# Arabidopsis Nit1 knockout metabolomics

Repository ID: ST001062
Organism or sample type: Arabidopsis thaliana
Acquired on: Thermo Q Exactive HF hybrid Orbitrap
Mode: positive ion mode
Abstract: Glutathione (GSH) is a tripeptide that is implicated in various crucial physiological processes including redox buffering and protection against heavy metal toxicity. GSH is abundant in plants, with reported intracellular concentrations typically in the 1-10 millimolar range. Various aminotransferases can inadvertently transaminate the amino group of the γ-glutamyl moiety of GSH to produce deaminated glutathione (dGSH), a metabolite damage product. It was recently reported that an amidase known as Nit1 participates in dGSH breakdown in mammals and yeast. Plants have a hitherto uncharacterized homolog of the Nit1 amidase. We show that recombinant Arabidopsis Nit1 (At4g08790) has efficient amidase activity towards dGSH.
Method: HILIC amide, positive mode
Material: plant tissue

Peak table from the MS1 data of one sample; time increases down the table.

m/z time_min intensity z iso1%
378.2244 9.96 2.0e6 2 34
428.0371 9.96 1.9e6 1 13
414.1245 9.96 1.6e6 1 16
536.1828 9.97 1.1e6 1 20
348.0695 9.97 1.0e6 1 12
88.0758 9.98 5.8e6 - -
118.0864 9.98 3.6e6 - -
118.0652 9.98 1.8e6 - -
235.0927 9.98 1.5e6 1 13
65.7704 9.98 1.2e6 - -
471.1461 9.99 3.5e6 - -
205.0822 9.99 3.0e6 1 9
261.0373 9.99 2.8e6 - -
84.0445 9.99 2.5e6 1 7
375.0803 9.99 2.4e6 - -
177.0871 9.99 1.8e6 - -
196.0641 9.99 1.4e6 - -
302.0875 9.99 1.3e6 - -
268.1030 9.99 1.2e6 - -
178.0712 9.99 1.0e6 - -
405.0099 9.99 8.1e6 1 11
286.1399 9.99 7.1e6 1 11
76.0366 9.99 3.9e6 - -
102.0551 9.99 2.8e6 - -
76.0375 9.99 2.3e6 - -
116.0707 9.99 1.8e6 - -
318.1298 9.99 1.4e6 - -
185.0921 9.99 1.2e6 - -
76.0358 10.00 4.7e6 - -
584.0893 10.00 4.5e6 1 21
156.0769 10.00 2.7e6 - -
370.7016 10.00 1.3e6 2 31
424.0875 10.00 1.1e6 - -
246.6156 10.00 1.0e6 2 28
326.1198 10.01 8.7e6 1 26
455.2351 10.01 2.6e6 1 15
218.1865 10.01 1.6e6 - -
192.0619 10.02 4.8e6 1 9
422.0364 10.02 3.8e6 1 15
131.1292 10.02 2.5e6 - -
